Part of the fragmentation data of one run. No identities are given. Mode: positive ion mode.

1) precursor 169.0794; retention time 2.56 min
95.0706:1 107.0913:1 113.0483:1 115.0591:14 116.0619:3 118.0748:1 139.1321:1 140.0490:1 141.0557:1 142.0686:5 143.0590:1 149.0211:1 167.0674:1 169.0796:100

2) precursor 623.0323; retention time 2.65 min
331.9516:14 351.9609:9 393.9706:23 413.9793:16 415.9671:14 455.9856:18 457.9834:7 475.9944:21 477.9886:40 478.9856:8 540.0056:100 541.0116:15 558.0129:32 623.0339:93

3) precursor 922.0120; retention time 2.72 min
301.0709:12 301.1364:3 302.0716:2 303.0575:2 412.2678:2 453.9181:2 565.9418:2 644.0254:3 677.9810:3 789.9978:2 922.0126:100

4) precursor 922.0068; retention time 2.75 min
120.0881:3 301.0725:15 303.0850:3 313.0793:2 325.1805:2 565.9767:2 611.9626:3 659.0172:2 763.8062:2 922.0134:100

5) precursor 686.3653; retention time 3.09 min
169.1359:34 175.1252:12 185.0963:6 197.1310:8 215.1136:14 254.1511:10 356.1618:21 357.1537:7 368.2372:7 411.2096:8 411.2398:18 622.0276:28 623.0319:8 686.3595:100

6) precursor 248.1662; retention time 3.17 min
103.0592:2 116.0687:2 131.0933:7 145.1068:2 174.1316:59 175.1354:7 176.1472:5 184.1142:3 202.1225:4 203.1257:3 220.0827:4 220.1344:100 221.1354:18 248.1653:66

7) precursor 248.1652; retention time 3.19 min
99.0541:2 103.0620:4 117.0736:2 131.0896:13 174.1313:62 175.1331:9 176.1453:5 184.1149:3 202.1247:4 220.1344:100 221.1387:15 248.1657:59

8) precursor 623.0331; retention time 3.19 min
331.9581:10 351.9640:10 353.9577:8 393.9705:26 413.9781:16 415.9735:16 455.9906:24 457.9806:9 475.9906:27 477.9899:42 540.0042:100 541.0153:15 558.0158:38 623.0303:96

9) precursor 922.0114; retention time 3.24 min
138.0639:3 300.1237:2 341.1894:2 406.2627:3 413.2603:2 562.2358:2 630.0367:2 649.1450:2 789.9941:4 854.4658:3 922.0102:100

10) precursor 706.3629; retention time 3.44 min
201.0942:6 201.1270:6 229.1156:16 229.1566:100 230.1185:9 230.1554:11 231.1540:6 244.1320:8 340.1956:6 414.2036:7 643.9058:8 644.0083:72 657.3016:9 696.2900:7

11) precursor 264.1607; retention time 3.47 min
96.0859:8 116.0720:7 140.0745:25 158.1040:9 172.1168:44 174.1342:7 190.0920:8 218.1227:100 219.0904:12 219.1238:24 246.1489:90 247.1475:20 262.1705:7 264.1623:65

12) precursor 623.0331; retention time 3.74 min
289.9413:9 331.9552:13 351.9613:9 353.9606:7 393.9695:26 413.9760:16 415.9713:12 455.9852:21 475.9906:21 477.9881:39 540.0060:100 541.0062:13 558.0185:35 623.0312:80

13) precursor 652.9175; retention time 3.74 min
129.1082:16 185.1010:13 185.1655:56 212.1045:100 213.1613:35 226.1553:17 244.1698:79 325.1888:39 347.2055:13 357.2478:18 453.2380:20 470.3383:14 546.8485:14 623.3518:16

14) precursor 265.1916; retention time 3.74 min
120.0342:2 176.0779:7 176.1106:100 177.1148:12 178.1071:3 219.0580:2 220.1389:10

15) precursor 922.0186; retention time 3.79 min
155.0759:3 215.1394:4 230.1149:3 244.1247:3 249.1543:3 285.1691:3 301.1367:4 331.1581:3 434.7697:3 521.2418:3 695.3228:3 771.9141:3 789.9370:3 922.0127:100

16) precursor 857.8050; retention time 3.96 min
169.1007:7 186.1259:7 197.0981:12 214.1210:100 215.1234:9 313.1825:15 411.1586:6 428.1798:6 428.2149:10 458.1855:11 557.2539:13 687.3564:17 850.4224:12 851.4329:9

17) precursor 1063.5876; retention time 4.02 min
460.2539:5 478.2606:100 479.2657:28 480.2579:8 496.2746:34 497.2748:10 498.2762:5 514.2811:24 515.2878:6 532.2968:13 533.2943:3

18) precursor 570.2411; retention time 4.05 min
129.1076:6 148.0050:9 177.1331:4 235.1188:5 256.0891:5 500.2408:9 518.2142:6 518.2511:11 534.1960:8 536.2495:15 552.2259:13 553.2443:5 554.2188:6 570.2430:100

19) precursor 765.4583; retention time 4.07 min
129.1047:8 212.1050:13 244.1669:31 245.1719:9 297.1568:82 298.1625:17 325.1498:100 326.1538:21 357.2510:11 410.2361:13 438.2317:30 439.2515:8 453.2431:11 623.3381:10

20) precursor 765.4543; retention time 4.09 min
129.1058:16 198.0903:15 212.1074:16 244.1630:40 297.1540:100 298.1547:25 325.1494:98 326.1542:28 357.2383:24 410.2396:18 438.2368:32 439.2281:16 453.2497:15 736.4420:17

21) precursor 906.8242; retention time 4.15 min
186.1261:21 197.0835:10 214.1207:100 215.1233:16 313.1807:17 314.1918:9 428.2198:12 458.1935:10 548.7501:9 557.2612:15 638.4306:9 656.3284:10 834.4296:24 835.4426:17

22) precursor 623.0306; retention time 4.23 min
289.9436:7 331.9543:12 351.9599:10 393.9702:23 413.9798:15 415.9722:20 455.9882:24 457.9850:7 475.9934:27 477.9875:44 540.0044:98 541.0076:12 558.0175:38 623.0305:100

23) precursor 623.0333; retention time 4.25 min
289.9406:7 331.9538:12 351.9624:8 393.9728:22 413.9783:17 415.9733:16 455.9858:20 457.9886:8 475.9937:23 477.9895:38 540.0065:100 541.0057:16 558.0149:36 623.0308:87

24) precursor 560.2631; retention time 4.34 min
102.0572:2 166.0978:2 209.1180:2 285.1979:2 295.2183:2 337.2574:3 415.2945:2 506.2025:3 524.1946:3 524.2477:2 554.2574:3 555.2501:2 558.2429:5 560.2593:100

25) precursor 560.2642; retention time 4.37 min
110.0751:1 169.9875:4 201.9951:1 207.9699:1 271.2093:1 328.9737:1 536.2498:2 541.1768:1 554.2538:1 558.2417:3 560.2644:100

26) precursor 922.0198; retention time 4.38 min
141.1119:3 176.1074:3 215.1089:4 217.0815:3 284.1375:4 330.1325:6 416.1961:5 453.9305:3 560.2383:15 561.2601:4 789.9983:5 885.8234:3 922.0190:100

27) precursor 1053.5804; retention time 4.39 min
480.2788:14 481.2828:6 502.2502:15 503.2700:4 520.2770:35 521.2376:9 521.2712:9 522.2766:4 538.2781:100 539.2748:20 540.2289:5 540.2619:5 540.3018:6 560.2758:7

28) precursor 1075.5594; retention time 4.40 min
187.1163:5 355.1848:4 359.2275:4 502.2676:4 538.2850:18 539.2910:5 540.2853:5 560.1625:6 560.2633:100 561.2639:17 562.2447:4 562.3043:4 1007.9838:4 1069.6786:4

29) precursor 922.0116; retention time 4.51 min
144.0731:4 207.0611:5 216.1455:4 223.1120:4 285.2103:4 316.1616:9 316.1911:28 377.1524:4 397.2829:4 560.1746:4 560.2469:9 677.9819:4 871.4216:4 922.0161:100

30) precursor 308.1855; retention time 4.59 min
100.0444:12 105.0733:5 121.0335:5 121.0702:100 122.0698:5 135.0865:25 136.0877:6 149.0981:26 191.1040:5 191.1505:8 192.1462:6 240.1181:5 249.1384:5

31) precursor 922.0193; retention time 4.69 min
166.9253:4 170.0755:4 263.1360:4 360.8507:4 378.1280:4 518.8198:3 739.3311:4 789.9773:3 922.0151:100

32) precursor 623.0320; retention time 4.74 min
289.9467:9 331.9535:13 351.9593:11 393.9686:25 413.9724:17 415.9727:17 455.9864:23 457.9810:7 475.9926:23 477.9922:45 540.0046:100 541.0072:13 558.0175:31 623.0323:87

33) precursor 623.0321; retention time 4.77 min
289.9440:12 331.9548:12 351.9601:8 393.9717:28 395.9601:7 413.9750:13 415.9670:13 455.9839:20 475.9943:27 477.9882:39 540.0076:100 541.0120:10 558.0154:32 623.0300:90

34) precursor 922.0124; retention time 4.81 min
129.1090:7 130.0200:3 181.0854:3 194.0957:3 197.0938:3 288.1253:4 301.1277:3 466.2676:3 544.2493:8 545.2755:5 702.1866:3 777.2367:3 789.9603:5 922.0153:100

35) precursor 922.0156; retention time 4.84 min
135.0029:4 171.0993:4 196.1854:4 247.0770:4 337.2688:5 389.1757:4 420.9195:4 544.2723:4 545.2637:8 577.2610:6 673.0018:4 785.8049:4 860.4479:4 922.0157:100

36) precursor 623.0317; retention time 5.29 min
289.9463:8 331.9528:11 351.9575:9 393.9708:21 413.9779:15 415.9734:16 455.9873:17 475.9917:23 477.9885:37 540.0048:100 541.0045:12 558.0164:35 621.4194:15 623.0305:80

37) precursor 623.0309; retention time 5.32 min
331.9505:10 351.9622:9 393.9728:24 413.9734:14 415.9694:13 455.9820:18 457.9839:11 475.9914:24 477.9905:39 540.0059:100 541.0094:11 558.0142:35 621.4117:7 623.0325:77

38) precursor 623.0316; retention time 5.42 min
322.2709:100 323.2733:18 331.9539:11 351.9612:9 393.9722:17 413.9733:13 415.9767:11 455.9851:13 475.9961:14 477.9866:30 540.0056:74 541.0092:10 558.0205:21 623.0324:73

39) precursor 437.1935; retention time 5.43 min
95.0963:4 140.0714:11 184.0704:6 198.0989:3 199.0131:3 264.2667:5 303.1042:3 303.1257:5 324.2980:6 335.1999:3 362.2823:5 379.3092:5 435.2757:4 437.1905:100

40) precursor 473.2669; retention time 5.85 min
120.9702:7 176.9966:3 195.0060:12 308.9427:3 313.2745:31 314.2792:4 353.2695:5 364.9720:2 415.2224:12 433.2300:100 434.2405:11 449.1970:5 467.1987:4

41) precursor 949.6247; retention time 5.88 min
104.1130:13 184.0761:35 478.3284:7 479.3290:2 496.3366:100 497.3408:27 498.3455:5

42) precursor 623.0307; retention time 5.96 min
331.9567:10 351.9629:10 393.9665:28 413.9795:15 415.9667:16 455.9853:25 457.9787:9 475.9908:27 477.9882:37 478.9860:8 540.0042:100 541.0026:11 558.0155:29 623.0304:86

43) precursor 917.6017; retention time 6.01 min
216.0662:8 266.2856:12 284.2987:11 308.2956:9 339.2891:100 340.2867:20 419.2446:5 420.2835:12 438.2946:49 439.2984:13 462.2951:18 463.3000:6 480.3073:49 481.3118:11

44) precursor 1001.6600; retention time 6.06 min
104.1128:15 184.0757:38 339.2857:3 480.3157:2 485.2595:3 504.3419:6 522.2288:4 522.3531:100 523.3555:30 524.2744:4 524.3580:4 544.3395:6

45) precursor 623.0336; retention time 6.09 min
283.0197:10 331.9538:19 351.9579:11 353.9576:9 393.9659:17 413.9701:14 415.9651:13 455.9842:18 475.9952:19 477.9819:37 540.0044:100 541.0095:13 558.0200:35 623.0314:94

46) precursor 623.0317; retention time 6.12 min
289.9398:7 331.9539:15 351.9645:9 393.9708:23 413.9752:13 415.9744:14 455.9883:24 457.9797:8 475.9923:19 477.9912:41 540.0050:100 541.0137:10 558.0186:30 623.0330:71

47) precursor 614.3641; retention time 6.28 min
122.0649:14 140.0754:20 158.0825:39 159.0860:7 176.0943:22 220.0389:14 294.0751:10 339.2838:6 341.3019:100 342.3021:23 487.2836:8 542.3250:10 543.3335:6 560.3373:14

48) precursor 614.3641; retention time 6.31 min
122.0656:8 140.0743:16 146.9821:12 158.0815:29 176.0968:9 220.0374:12 294.0661:6 335.1229:10 341.3066:100 342.3082:16 343.3146:10 487.2924:15 488.2793:7 546.3711:6

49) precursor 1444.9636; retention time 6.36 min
341.3049:3 464.3085:6 482.3214:100 483.3242:27 484.3283:4 963.6393:11 964.6460:6

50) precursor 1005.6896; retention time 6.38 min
104.1129:10 184.0758:27 341.3042:5 482.3224:3 506.3571:6 524.3691:100 525.3721:30 526.2855:5 526.3741:5 546.3472:2

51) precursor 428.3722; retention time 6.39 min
97.1084:5 98.9868:5 144.1071:13 184.0763:11 185.0809:8 267.2671:5 285.2329:6 311.2905:6 365.2727:6 367.1530:5 369.2914:15 370.3062:8 394.3304:6 428.3686:100

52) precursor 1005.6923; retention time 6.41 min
104.1126:12 184.0768:31 185.0803:3 341.3033:5 482.3246:3 506.3600:8 524.3690:100 525.3723:33 526.2894:5 526.3754:5 546.3480:2

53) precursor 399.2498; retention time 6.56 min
95.0859:7 146.0693:6 177.1252:5 311.2930:9 333.9435:6 341.1328:8 352.3520:7 364.3168:6 374.3411:6 399.2531:100

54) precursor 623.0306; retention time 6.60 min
283.0182:8 331.9485:9 341.3050:7 351.9644:13 393.9683:19 413.9727:13 415.9739:20 455.9865:18 475.9935:25 477.9875:41 540.0096:100 541.0073:21 558.0185:36 623.0311:82

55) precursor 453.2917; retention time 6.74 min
133.0870:33 168.0849:13 177.1259:34 184.0646:30 188.1110:15 217.0970:14 221.1401:20 236.1518:13 313.2770:31 413.2686:17 437.2283:26 450.3323:15 450.3745:19 453.2925:100

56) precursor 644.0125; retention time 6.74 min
113.0327:6 133.0909:5 184.0732:7 195.0098:9 286.9423:6 286.9931:79 322.2726:5 425.2616:6 443.2044:6 465.1270:9 465.2369:100 466.2275:25 482.2118:6 575.4270:5

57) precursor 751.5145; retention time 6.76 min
129.0504:1 133.0891:1 184.0722:1 425.2640:2 426.2681:1 751.5173:100

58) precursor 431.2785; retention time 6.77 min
137.1406:12 158.9772:18 165.0994:12 166.1036:15 175.0924:13 177.1161:27 184.0750:32 226.9570:16 259.0868:14 386.3413:27 393.2161:15 429.3194:33 431.2736:100

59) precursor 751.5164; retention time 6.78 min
133.0920:1 184.0731:2 425.2619:1 426.2676:1 751.5167:100

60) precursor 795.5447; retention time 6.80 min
138.1172:1 184.0769:5 215.1813:1 224.1472:1 237.2428:1 367.1810:1 392.2934:2 393.2882:3 395.1932:2 425.2532:3 426.2488:1 592.3566:1 611.4041:1 795.5433:100

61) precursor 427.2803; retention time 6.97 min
107.0931:3 123.1205:4 137.0479:3 147.1202:3 165.0955:3 167.0250:3 171.1263:3 172.9625:4 184.0751:3 325.2018:4 343.2284:4 369.2059:3 425.2728:4 427.2798:100

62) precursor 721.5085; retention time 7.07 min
184.0726:1 369.2917:1 721.5056:100

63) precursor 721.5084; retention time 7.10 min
184.0771:3 387.2609:1 391.1847:1 391.2734:1 721.5063:100

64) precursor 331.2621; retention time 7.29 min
105.0763:87 107.0909:46 109.1079:43 119.0905:67 121.1049:65 131.0900:42 133.1061:100 135.1214:53 145.1032:47 147.1212:64 161.1355:83 175.1521:55 189.1668:42 331.2600:60

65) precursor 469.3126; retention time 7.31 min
131.0793:4 140.0753:15 184.0763:5 294.3159:12 376.3416:4 409.2706:5 414.1629:4 449.3105:5 466.3350:6 467.2920:12 467.3560:16 469.3137:100

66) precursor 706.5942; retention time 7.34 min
184.0455:6 184.0770:28 349.2068:12 350.3004:100 351.2119:4 351.3089:28 373.2122:17 374.2245:5 375.2233:85 376.2213:19 377.2345:5 379.2248:6 379.2786:42 380.2841:10

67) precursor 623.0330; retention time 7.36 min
331.9561:10 351.9554:7 393.9713:27 413.9748:16 415.9761:14 455.9884:28 457.9805:12 475.9920:20 477.9888:41 539.8999:7 540.0066:100 541.0069:18 558.0151:29 623.0327:89

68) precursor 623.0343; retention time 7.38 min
269.9342:9 331.9464:16 393.9681:24 395.9650:9 413.9727:16 415.9695:17 455.9812:27 475.9923:27 477.9896:52 537.2981:14 540.0087:100 541.0008:15 558.0137:31 623.0310:99

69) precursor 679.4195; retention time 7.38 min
132.9894:4 184.0716:14 232.0334:4 335.2062:5 349.2162:6 350.3092:8 351.2183:10 352.2321:7 373.2153:8 375.2241:38 376.2287:7 677.4200:5 677.4613:16 679.4172:100

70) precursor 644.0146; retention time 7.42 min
129.0479:6 133.0848:5 157.1052:6 183.1496:5 184.0756:100 211.1871:5 317.1824:6 329.2017:6 333.1341:5 339.2946:7 342.3120:5 375.2228:30 376.2317:12 644.0108:8

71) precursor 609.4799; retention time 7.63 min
104.1131:6 105.1137:3 184.0775:27 185.0771:2 250.2563:3 327.2241:100 328.2297:22 571.4017:2 588.3995:2

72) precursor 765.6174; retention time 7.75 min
184.0747:15 185.0723:3 264.2594:2 315.2257:3 379.2522:3 379.2829:3 381.2960:39 382.2928:8 385.2444:4 407.2030:3 407.3104:100 408.2169:2 408.3135:29 409.3125:4

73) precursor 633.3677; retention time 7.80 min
96.0543:6 138.0601:8 186.0784:16 226.9553:8 236.2370:9 250.1765:8 252.2706:8 264.2698:100 265.2682:17 282.2784:13 388.1024:6 447.2815:7 492.4839:7 518.4899:11

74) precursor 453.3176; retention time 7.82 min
126.0520:1 413.2907:2 453.3151:100

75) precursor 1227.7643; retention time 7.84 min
126.0578:7 186.0785:13 204.0884:100 205.0921:8 264.2679:31 366.1359:17 502.4980:14 520.5073:94 521.5115:34 522.5103:7 538.5166:8 682.5678:8 844.6136:10 1006.6703:8

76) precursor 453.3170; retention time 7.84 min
131.0627:3 261.2752:3 310.2112:3 396.3314:3 453.3182:100

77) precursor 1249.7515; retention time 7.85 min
186.0814:5 204.0887:32 205.0942:11 264.2735:9 265.2770:3 518.4883:5 519.4787:4 519.5020:4 521.5024:3 536.5007:10 537.4991:9 538.5094:4 699.5602:4 1249.7539:100

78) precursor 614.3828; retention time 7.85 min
126.0596:24 138.0604:14 144.0686:18 168.0647:5 186.0778:27 204.0899:42 205.0934:4 252.2714:10 264.2691:100 265.2718:16 282.2814:12 502.4910:6 520.5091:19 521.5148:7

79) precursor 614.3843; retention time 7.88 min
126.0596:26 138.0583:15 144.0684:25 168.0688:7 186.0786:30 204.0886:38 205.0977:4 252.2700:9 264.2685:100 265.2729:20 282.2779:15 502.4978:7 520.5068:17 521.5059:8

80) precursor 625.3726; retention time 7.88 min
126.0611:12 144.0699:9 186.0775:9 204.0872:17 252.2693:7 264.2702:36 265.2688:7 282.2842:5 518.4715:4 518.5048:5 540.0031:7 621.8801:5 622.0284:100 623.0319:29

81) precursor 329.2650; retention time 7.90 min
125.0059:21 184.0768:100 185.0860:11 208.1958:5 215.0440:5 229.2378:5 236.2383:45 264.2703:40 265.2755:12 327.2456:7

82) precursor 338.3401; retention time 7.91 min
96.0916:2 114.0898:3 125.0066:19 125.9913:3 166.0562:3 184.0754:100 185.0778:6 193.1508:3 224.1345:3 236.1386:3 236.2393:40 237.2388:8 264.2713:19 265.2727:6

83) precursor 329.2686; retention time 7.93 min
107.0880:4 125.0059:9 175.1210:3 184.0761:100 185.0822:7 186.0728:3 215.0675:3 228.2291:4 236.2360:38 237.2437:9 256.2629:5 264.2663:21 265.2777:4 327.2218:4

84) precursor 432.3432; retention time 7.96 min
120.0919:7 138.0581:16 140.0772:5 150.9856:5 152.0645:4 158.9661:8 166.0524:100 167.0520:12 184.0733:7

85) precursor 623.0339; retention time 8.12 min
264.2696:14 331.9475:14 351.9630:10 393.9688:31 413.9649:16 415.9713:18 455.9828:21 475.9950:29 477.9893:33 540.0056:89 541.0093:14 558.0173:42 621.0972:10 623.0334:100

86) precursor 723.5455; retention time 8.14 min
146.9857:33 184.0759:70 185.0824:9 355.2558:9 500.4796:9 540.3978:14 540.4737:100 541.4247:9 541.4714:34 542.4724:10 664.4648:47 665.4278:11 665.4865:14 723.5424:14

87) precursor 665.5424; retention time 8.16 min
171.1255:6 184.0755:85 185.0808:6 200.9549:11 219.1746:8 279.0918:5 355.2547:100 356.2350:13 356.2667:22 549.3314:6 622.0237:8

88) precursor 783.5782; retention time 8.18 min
184.0761:85 185.0746:4 189.0222:4 301.1341:11 391.2746:28 392.2796:5 393.2215:4 393.2944:47 394.2999:7 395.3097:5 413.2636:100 414.1511:4 414.2678:31 415.2845:5

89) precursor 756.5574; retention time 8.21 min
146.9882:4 164.9973:4 173.1529:6 184.0766:53 185.0794:5 343.2529:6 344.2552:4 391.2693:11 413.2672:11 414.2637:7 423.2296:4 435.3296:6 474.4613:4 756.5617:100

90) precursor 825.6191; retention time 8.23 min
125.0060:3 184.0271:3 184.0752:77 185.0766:4 189.0132:3 301.1417:13 413.2616:100 414.2674:29 415.2622:5 435.3419:12 436.3481:4 437.1911:3 640.5220:3 822.6033:3

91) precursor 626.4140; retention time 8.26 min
158.9716:4 276.1898:27 277.1955:8 298.1729:71 299.1773:20 340.3475:7 355.2674:4 476.9895:5 540.0156:6 541.0178:7 542.0138:4 623.0343:23 624.0223:15 626.4200:100

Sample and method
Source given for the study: animalia
MS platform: maXis
Preparation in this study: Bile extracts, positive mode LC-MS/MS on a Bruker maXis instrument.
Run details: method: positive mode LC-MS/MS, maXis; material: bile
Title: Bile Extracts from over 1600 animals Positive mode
